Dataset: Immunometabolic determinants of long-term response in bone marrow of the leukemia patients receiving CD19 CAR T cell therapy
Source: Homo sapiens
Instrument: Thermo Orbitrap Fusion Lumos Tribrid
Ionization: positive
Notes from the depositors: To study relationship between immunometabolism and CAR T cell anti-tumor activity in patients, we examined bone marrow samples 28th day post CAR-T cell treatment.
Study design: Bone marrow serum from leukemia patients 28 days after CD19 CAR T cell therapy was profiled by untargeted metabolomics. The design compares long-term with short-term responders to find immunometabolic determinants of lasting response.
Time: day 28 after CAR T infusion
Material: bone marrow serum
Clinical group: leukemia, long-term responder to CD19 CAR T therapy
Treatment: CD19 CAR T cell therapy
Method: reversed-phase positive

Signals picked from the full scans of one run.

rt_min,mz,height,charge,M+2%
11.28,112.5196,1.4e6,-,-
11.28,739.1158,1.0e6,-,-
11.28,739.3173,8.1e5,-,-
11.28,333.9142,7.2e5,-,-
11.28,757.1287,6.9e5,-,-
11.28,141.9887,6.4e5,-,-
11.28,318.2276,6.3e5,-,-
11.29,178.2891,2.7e6,-,-
11.29,557.4574,9.6e5,-,-
11.29,730.7131,8.0e5,-,-
11.30,774.5336,8.1e5,-,-
11.30,750.9245,6.5e5,-,-
11.31,797.5514,1.1e6,-,-
11.31,740.8472,8.3e5,-,-
11.31,787.5465,6.4e5,-,-
11.32,228.1960,2.4e6,-,-
11.32,300.1808,1.7e6,-,-
11.32,244.1908,1.4e6,-,-
11.32,759.5295,1.2e6,-,-
11.32,906.2571,9.1e5,-,-
11.32,256.2636,7.9e5,-,-
11.32,305.2689,7.5e5,-,-
11.32,355.0698,7.1e5,-,-
11.32,363.2202,6.0e5,-,-
11.32,701.2925,6.0e5,-,-
11.33,554.4782,8.7e5,-,-
11.33,748.0192,8.2e5,-,-
11.33,788.9491,7.5e5,-,-
11.34,537.4129,1.9e6,-,-
11.34,756.5246,9.8e5,-,-
11.34,454.4255,7.8e5,-,-
11.34,426.3944,7.3e5,-,-
11.34,756.7269,6.8e5,-,-
11.34,177.1275,6.5e5,-,-
11.34,739.5168,6.4e5,-,-
11.34,132.5311,6.1e5,-,-
11.35,469.3888,4.4e6,-,-
11.35,799.0565,7.3e5,-,-
11.35,459.2660,2.5e6,1,-
11.35,504.3200,1.8e6,-,-
11.35,217.1048,1.3e6,-,-
11.35,433.3676,1.0e6,-,-
11.35,817.9663,7.2e5,-,-
11.35,118.1226,6.0e5,-,-
11.36,281.2475,1.9e6,-,-
11.36,598.3647,1.7e6,-,-
11.36,586.5038,1.4e6,-,-
11.36,498.4515,1.1e6,-,-
11.36,386.2173,8.4e5,-,-
11.36,751.1252,7.4e5,-,-
11.37,395.2204,4.7e6,1,47
11.37,558.4725,4.0e6,1,-
11.37,388.2330,2.2e6,-,-
11.37,299.2584,2.0e6,-,-
11.37,290.1601,1.9e6,-,-
11.37,411.1992,1.8e6,-,-
11.37,358.2224,1.7e6,-,-
11.37,314.1964,1.7e6,-,-
11.37,464.2851,1.7e6,-,-
11.37,323.1468,1.6e6,-,-
11.37,295.1154,1.6e6,-,-
11.37,475.3766,1.4e6,-,-
11.37,330.1912,1.3e6,-,-
11.37,351.1780,1.2e6,-,-
11.37,405.2675,1.2e6,-,-
11.37,597.3654,1.2e6,-,-
11.37,383.1677,1.2e6,-,-
11.37,193.1224,1.2e6,-,-
11.37,346.1860,1.1e6,-,-
11.37,421.3676,1.1e6,-,-
11.37,516.3165,1.1e6,-,-
11.37,504.2803,1.1e6,-,-
11.37,395.1677,1.1e6,-,-
11.37,409.2200,1.0e6,-,-
11.37,369.1889,1.0e6,-,-
11.37,423.1991,1.0e6,-,-
11.37,492.3167,9.8e5,-,-
11.37,325.1629,9.5e5,-,-
11.37,400.2331,9.0e5,-,-
11.37,835.5801,9.0e5,-,-
11.37,421.2619,8.4e5,-,-
11.37,200.1282,8.3e5,-,-
11.37,432.2227,8.2e5,-,-
11.37,776.5424,8.2e5,-,-
11.37,165.0910,8.0e5,-,-
11.37,465.2456,7.8e5,-,-
11.37,121.0648,7.4e5,-,-
11.37,420.2230,7.2e5,-,-
11.37,367.2098,6.5e5,-,-
11.37,308.1858,6.5e5,-,-
11.37,525.3043,6.4e5,-,-
11.37,461.2933,6.4e5,-,-
11.37,590.3537,6.2e5,-,-
11.38,332.2069,3.3e6,-,-
11.38,446.2749,2.0e6,-,-
11.38,169.0859,1.7e6,-,-
11.38,334.1861,1.6e6,-,-
11.38,337.1626,1.4e6,-,-
11.38,309.1311,1.3e6,-,-
11.38,534.3273,1.2e6,-,-
11.38,316.1756,1.2e6,-,-
11.38,758.3705,1.1e6,-,-
11.38,341.1952,9.7e5,-,-
11.38,469.2406,9.4e5,-,-
11.38,575.2556,9.3e5,-,-
11.38,502.3012,9.2e5,-,-
11.38,532.3118,9.2e5,-,-
11.38,481.2412,7.8e5,-,-
11.38,467.2252,7.8e5,-,-
11.38,402.2123,7.7e5,-,-
11.38,733.5101,7.7e5,-,-
11.38,762.3321,7.3e5,-,-
11.38,441.2462,7.2e5,-,-
11.38,297.1315,7.0e5,-,-
11.38,295.1528,6.5e5,-,-
11.38,449.3622,6.4e5,-,-
11.38,515.3712,6.4e5,-,-
11.38,548.3071,6.2e5,-,-
11.39,575.4666,1.9e6,-,-
11.39,330.2276,1.6e6,-,-
11.39,304.1757,1.3e6,-,-
11.39,112.5194,1.3e6,-,-
11.39,450.2697,1.2e6,-,-
11.39,738.5111,1.0e6,-,-
11.39,829.5745,8.6e5,-,-
11.39,771.3393,7.3e5,-,-
11.39,762.5313,7.1e5,-,-
11.40,167.1067,6.3e5,-,-
11.41,818.1669,7.9e5,-,-
11.41,406.2802,7.4e5,-,-
11.41,341.1575,7.4e5,-,-
11.42,535.3972,3.2e6,1,-
11.42,374.2537,2.2e6,-,-
11.42,338.3419,1.8e6,-,-
11.42,463.3759,1.5e6,-,-
11.42,405.3729,1.3e6,-,-
11.42,458.2749,1.3e6,-,-
11.42,591.4603,1.2e6,-,-
11.42,406.3292,1.2e6,-,-
11.42,518.2961,1.1e6,-,-
11.42,402.2852,9.3e5,-,-
11.42,460.2538,8.9e5,-,-
11.42,339.1415,8.1e5,-,-
11.42,372.2015,7.9e5,-,-
11.42,355.1734,7.8e5,-,-
11.42,414.2488,7.8e5,-,-
11.42,421.2198,6.4e5,-,-
11.42,365.1570,6.0e5,-,-
11.43,491.3707,5.1e6,1,-
11.43,473.2815,4.1e6,1,-
11.43,577.4822,3.7e6,1,-
11.43,482.3240,3.6e6,-,-
11.43,362.2174,3.6e6,-,-
11.43,390.2487,3.5e6,-,-
11.43,360.2381,3.3e6,-,-
11.43,302.1965,2.5e6,-,-
11.43,406.2436,2.5e6,-,-
11.43,518.3381,2.5e6,-,-
11.43,462.3062,2.2e6,-,-
11.43,360.2017,2.0e6,-,-
11.43,589.4444,1.9e6,-,-
11.43,118.0651,1.8e6,-,-
11.43,998.2876,1.8e6,1,84
11.43,430.2800,1.7e6,-,-
11.43,478.3010,1.6e6,-,-
11.43,730.5677,1.4e6,-,-
11.43,961.6097,1.4e6,1,-
11.43,383.2052,1.4e6,-,-
11.43,372.2379,1.4e6,-,-
11.43,633.4701,1.3e6,-,-
11.43,320.2069,1.2e6,-,-
11.43,434.2386,1.2e6,-,-
11.43,503.4091,1.1e6,-,-
11.43,437.2148,1.1e6,-,-
11.43,481.1329,1.1e6,-,-
11.43,512.4310,1.0e6,-,-
11.43,483.2565,1.0e6,-,-
11.43,294.1338,1.0e6,-,-
11.43,444.2593,1.0e6,-,-
11.43,119.0855,1.0e6,-,-
11.43,514.4465,1.0e6,-,-
11.43,446.3113,9.9e5,-,-
11.43,533.3816,9.8e5,-,-
11.43,445.1776,9.7e5,-,-
11.43,613.4437,9.2e5,-,-
11.43,441.2096,9.0e5,-,-
11.43,467.2620,8.9e5,-,-
11.43,362.2538,8.8e5,-,-
11.43,422.2751,8.4e5,-,-
11.43,550.3224,8.3e5,-,-
11.43,423.2360,8.1e5,-,-
11.43,115.0753,8.1e5,-,-
11.43,502.3376,8.1e5,-,-
11.43,385.1836,8.1e5,-,-
11.43,522.3270,7.9e5,-,-
11.43,1028.3180,7.7e5,-,-
11.43,269.1382,7.2e5,-,-
11.43,560.3430,6.6e5,-,-
11.43,532.2751,6.4e5,-,-
11.43,848.5781,6.3e5,-,-
11.43,369.1519,6.2e5,-,-
11.44,376.2329,4.9e6,1,-
11.44,420.2593,3.8e6,-,-
11.44,617.4742,3.4e6,1,-
11.44,434.2748,2.8e6,-,-
11.44,418.2437,2.5e6,-,-
11.44,418.2801,2.4e6,1,-
11.44,724.3622,2.2e6,-,-
11.44,460.2906,2.1e6,-,-
11.44,725.3621,2.0e6,-,-
11.44,353.1571,2.0e6,-,-
11.44,561.4125,1.9e6,-,-
11.44,462.2698,1.7e6,-,-
11.44,404.2281,1.7e6,-,-
11.44,390.2123,1.7e6,-,-
11.44,378.2122,1.6e6,-,-
11.44,448.2541,1.5e6,-,-
11.44,490.3012,1.3e6,-,-
11.44,339.1810,1.3e6,-,-
11.44,543.4020,1.3e6,-,-
11.44,488.2853,1.2e6,-,-
11.44,960.6115,1.2e6,-,-
11.44,541.4462,1.2e6,-,-
11.44,436.2541,1.1e6,-,-
11.44,458.3112,1.1e6,-,-
11.44,378.2487,1.1e6,-,-
11.44,492.2804,1.0e6,-,-
11.44,610.5040,9.8e5,-,-
11.44,472.2906,9.7e5,-,-
11.44,598.3643,9.5e5,-,-
11.44,489.3553,9.4e5,-,-
11.44,453.2095,9.4e5,-,-
11.44,133.1012,9.2e5,-,-
11.44,723.3620,9.0e5,-,-
11.44,451.2306,8.9e5,-,-
11.44,488.3218,8.9e5,-,-
11.44,439.1940,8.7e5,-,-
11.44,332.1704,8.6e5,-,-
11.44,506.3318,8.5e5,-,-
11.44,446.2385,8.2e5,-,-
11.44,185.9887,8.2e5,-,-
11.44,453.2462,8.0e5,-,-
11.44,135.1168,7.9e5,-,-
11.44,302.1601,7.5e5,-,-
11.44,352.2329,7.2e5,-,-
11.44,306.1914,7.1e5,-,-
11.44,495.2574,7.0e5,-,-
11.44,136.0215,7.0e5,-,-
11.44,885.6095,6.8e5,-,-
11.44,923.1400,6.8e5,-,-
11.44,333.2102,6.5e5,-,-
11.44,559.3964,6.2e5,-,-
11.44,534.2911,6.1e5,-,-
11.45,615.4594,4.9e6,1,-
11.45,346.2224,4.8e6,-,-
11.45,404.2643,4.7e6,-,-
11.45,517.3864,3.7e6,1,-
11.45,178.2894,3.3e6,-,-
11.45,476.2854,2.5e6,-,-
11.45,679.4393,2.4e6,-,-
11.45,432.2593,2.4e6,-,-
11.45,402.2487,2.1e6,-,-
11.45,448.2905,2.0e6,-,-
11.45,364.2330,2.0e6,-,-
11.45,344.2067,2.0e6,-,-
11.45,477.3932,1.9e6,-,-
11.45,348.2017,1.8e6,-,-
11.45,495.4043,1.8e6,-,-
11.45,519.4034,1.8e6,-,-
11.45,392.2281,1.7e6,-,-
11.45,444.2956,1.5e6,-,-
11.45,545.4180,1.4e6,-,-
11.45,505.4247,1.4e6,-,-
11.45,593.4771,1.3e6,-,-
11.45,474.3061,1.2e6,-,-
11.45,541.3860,1.2e6,-,-
11.45,430.2437,1.2e6,-,-
11.45,348.2380,1.2e6,-,-
11.45,490.2803,1.2e6,-,-
11.45,328.2119,1.1e6,-,-
11.45,408.2594,1.1e6,-,-
11.45,674.4818,1.1e6,-,-
11.45,344.2432,1.1e6,-,-
11.45,520.3114,1.0e6,-,-
11.45,497.2722,9.4e5,-,-
11.45,500.3220,8.0e5,-,-
11.45,351.1412,7.8e5,-,-
11.45,325.1259,7.8e5,-,-
11.45,409.1834,7.7e5,-,-
11.45,270.1029,7.6e5,-,-
11.45,151.1118,7.2e5,-,-
11.45,562.3586,7.2e5,-,-
11.45,255.1226,7.1e5,-,-
11.45,350.3264,7.0e5,-,-
11.45,384.2017,6.8e5,-,-
11.45,430.3161,6.7e5,-,-
11.45,511.2514,6.6e5,-,-
11.45,576.3379,6.6e5,-,-
11.45,353.1945,6.5e5,-,-
11.45,432.2229,6.5e5,-,-
11.45,393.1885,6.3e5,-,-
11.45,573.4510,6.3e5,-,-
11.46,278.1387,2.2e6,-,-
11.46,381.1884,2.0e6,-,-
11.46,416.2644,2.0e6,-,-
11.46,374.2173,1.8e6,-,-
11.46,686.5410,1.6e6,-,-
11.46,316.2120,1.5e6,-,-
11.46,334.2225,1.3e6,-,-
11.46,386.2538,1.3e6,-,-
11.46,474.2695,1.1e6,-,-
11.46,392.2645,1.1e6,-,-
11.46,376.1965,9.9e5,-,-
11.46,416.2282,9.6e5,-,-
11.46,195.1379,8.7e5,-,-
11.46,112.5195,8.1e5,-,-
11.46,381.1519,7.8e5,-,-
11.46,494.2956,7.5e5,-,-
11.46,376.2695,7.5e5,-,-
11.47,750.5237,1.3e6,-,-
11.47,791.7523,7.9e5,-,-
11.48,642.5155,2.0e6,-,-
11.48,239.1490,7.3e5,-,-
11.48,308.1859,6.1e5,-,-
11.49,598.4893,1.7e6,-,-
11.49,432.2956,1.4e6,-,-
11.49,809.3627,9.8e5,-,-
11.49,153.0910,9.5e5,-,-
11.49,421.3680,8.9e5,-,-
11.49,347.2257,8.8e5,-,-
11.49,400.2694,8.1e5,-,-
11.49,428.3005,7.3e5,-,-
11.49,701.5598,7.0e5,-,-
11.49,765.5349,6.6e5,-,-
11.49,239.1279,6.4e5,-,-
11.50,377.1665,1.3e6,-,-
11.50,733.5136,1.3e6,-,-
11.50,762.5311,1.2e6,-,-
11.50,771.1377,1.1e6,-,-
11.50,288.1809,9.3e5,-,-
11.50,476.3219,9.1e5,-,-
11.50,372.2744,8.2e5,-,-
11.51,483.3277,9.7e5,-,-
11.51,838.5820,9.1e5,-,-
11.51,762.3321,8.4e5,-,-
11.51,391.2522,7.5e5,-,-
11.51,286.1651,6.7e5,-,-
11.52,823.5707,8.2e5,-,-
11.52,794.5529,7.7e5,-,-
11.52,178.2881,2.7e6,-,-
11.52,733.3147,7.6e5,-,-
11.52,125.0597,6.6e5,-,-
11.52,782.5447,6.4e5,-,-
11.52,112.5196,6.2e5,-,-
11.53,249.1479,3.5e6,-,-
11.53,523.4354,2.4e6,-,-
11.53,468.4409,2.0e6,1,-
11.53,423.3836,1.9e6,-,-
11.53,341.3050,1.6e6,-,-
11.53,190.9988,1.5e6,-,-
11.53,387.2751,9.5e5,-,-
11.53,409.1836,6.4e5,-,-
11.54,791.5535,1.1e6,-,-
11.54,342.2274,7.5e5,-,-
11.54,136.0215,6.2e5,-,-
11.55,724.5070,1.4e6,-,-
11.55,753.5270,1.0e6,-,-
11.55,689.4904,9.4e5,-,-
11.55,711.4992,7.6e5,-,-
11.55,774.5383,7.4e5,-,-
11.55,753.7281,6.9e5,-,-
11.56,611.1848,1.1e6,-,-
11.56,782.9464,8.3e5,-,-
11.56,750.5216,8.2e5,-,-
11.56,743.1840,8.0e5,-,-
11.57,610.1840,1.3e6,-,-
11.57,537.1916,9.0e5,-,-
11.57,745.1226,6.5e5,-,-
11.58,623.4526,1.4e6,2,-
11.58,284.1155,1.2e6,-,-
11.58,667.1851,8.7e5,-,-
11.58,765.3360,7.2e5,-,-
11.58,629.2344,6.3e5,-,-
11.58,145.9855,6.0e5,-,-
11.59,1169.5300,3.7e6,1,20
11.59,642.1887,3.7e6,1,-
11.59,603.2212,3.4e6,-,-
11.59,607.2525,2.8e6,-,-
11.59,1168.5223,2.4e6,-,-
11.59,638.1576,1.7e6,-,-
11.59,683.2154,1.6e6,1,-
11.59,641.1903,1.6e6,-,-
11.59,285.1235,1.5e6,-,-
11.59,478.1974,1.3e6,-,-
11.59,674.4814,1.1e6,-,-
11.59,686.4835,6.6e5,-,-
11.60,601.4401,1.5e6,-,-
11.60,767.5352,9.1e5,-,-
11.60,773.9418,7.3e5,-,-
11.60,735.8464,7.1e5,-,-
